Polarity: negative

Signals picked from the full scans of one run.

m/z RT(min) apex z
103.919 18.83 1.4e1 -
300.877 18.83 3.0e0 -
156.898 18.84 9.1e0 -
178.976 18.84 7.1e0 -
138.021 18.85 2.0e0 -
105.936 18.86 7.1e0 -
527.683 18.86 2.0e0 -
145.928 18.87 1.2e1 -
152.903 18.87 1.1e1 -
136.912 18.87 4.1e0 -
158.896 18.88 7.1e0 -
219.879 18.88 3.0e0 -
173.871 18.89 1.7e1 -
352.859 18.89 1.6e1 -
161.892 18.89 6.7e0 -
100.941 18.89 6.1e0 -
429.828 18.89 5.1e0 -
358.824 18.89 3.0e0 -
146.938 18.90 2.3e1 -
217.864 18.90 1.7e1 -
103.924 18.90 1.1e1 -
115.925 18.90 6.1e0 -
496.771 18.90 4.1e0 -
190.927 18.92 3.3e1 -
146.942 18.92 2.8e1 -
144.895 18.92 7.1e0 -
385.791 18.92 3.0e0 -
207.924 18.93 4.1e0 -
490.721 18.93 3.0e0 -
160.894 18.95 9.7e0 -
183.017 18.96 1.8e1 -
142.944 18.97 3.1e0 -
145.932 18.98 1.1e1 -
118.988 18.98 7.9e0 -
259.876 18.98 2.0e0 -
459.734 18.98 2.0e0 -
192.920 18.98 2.0e0 -
297.836 19.00 2.0e0 -
136.911 19.01 4.5e0 -
105.930 19.02 2.0e0 -
270.871 19.03 7.1e0 -
217.863 19.04 1.6e1 -
118.945 19.04 7.2e0 -
102.951 19.04 3.7e1 -
152.903 19.04 6.1e0 -
205.924 19.04 2.0e0 -
137.008 19.05 3.9e1 -
150.924 19.05 7.1e0 -
229.027 19.06 4.1e0 -
115.921 19.08 4.1e0 -
144.893 19.08 4.1e0 -
100.954 19.08 2.0e0 -
116.930 19.09 1.7e1 -
178.974 19.09 1.2e1 -
105.934 19.09 5.9e0 -
136.910 19.09 4.1e0 -
230.875 19.09 3.0e0 -
103.921 19.09 1.3e1 -
160.890 19.09 1.2e1 -
173.872 19.10 1.7e1 -
162.981 19.11 1.6e1 -
118.992 19.11 7.0e0 -
103.945 19.12 5.1e0 -
190.933 19.14 2.2e1 -
420.775 19.14 5.1e0 -
196.914 19.14 2.0e0 -
229.022 19.15 6.1e0 -
115.917 19.15 4.1e0 -
146.940 19.15 2.3e1 -
240.881 19.15 2.0e0 -
145.932 19.16 1.1e1 -
100.933 19.16 4.1e0 -
150.915 19.17 6.1e0 -
144.899 19.17 5.1e0 -
162.931 19.17 2.0e0 -
173.875 19.18 1.6e1 -
162.890 19.18 1.4e1 -
103.925 19.18 9.1e0 -
152.902 19.19 1.2e1 -
469.789 19.19 7.1e0 -
146.899 19.19 6.1e0 -
130.888 19.19 3.0e0 -
217.862 19.20 1.4e1 -
206.973 19.20 2.1e1 -
162.984 19.20 1.3e1 -
178.981 19.21 9.1e0 -
129.884 19.21 4.1e0 -
148.895 19.21 3.0e0 -
134.987 19.22 1.3e1 -
134.867 19.23 7.1e0 -
105.937 19.23 6.6e0 -
134.990 19.24 8.1e0 -
162.898 19.25 1.1e1 -
123.898 19.25 3.0e0 -
116.926 19.25 1.6e1 -
115.912 19.25 4.1e0 -
176.846 19.26 4.1e0 -
178.836 19.26 3.0e0 -
290.784 19.27 2.0e0 -
183.015 19.28 1.9e1 -
218.870 19.29 1.3e1 -
173.871 19.30 1.8e1 -
160.894 19.30 1.0e1 -
134.994 19.31 1.1e1 -
152.896 19.31 8.1e0 -
117.927 19.31 4.1e0 -
147.888 19.31 2.0e0 -
190.933 19.31 2.3e1 -
262.858 19.31 1.5e1 -
102.951 19.32 3.4e1 -
162.894 19.32 1.3e1 -
105.943 19.33 4.1e0 -
206.923 19.34 4.4e0 -
270.863 19.34 3.0e0 -
135.900 19.34 2.0e0 -
164.896 19.35 1.1e1 -
146.889 19.35 7.1e0 -
356.833 19.36 2.0e0 -
206.977 19.36 2.3e1 -
174.883 19.37 8.7e0 -
177.916 19.37 4.1e0 -
164.892 19.39 5.6e0 -
190.931 19.40 2.2e1 -
161.896 19.40 7.1e0 -
206.972 19.41 2.4e1 -
178.983 19.41 1.0e1 -
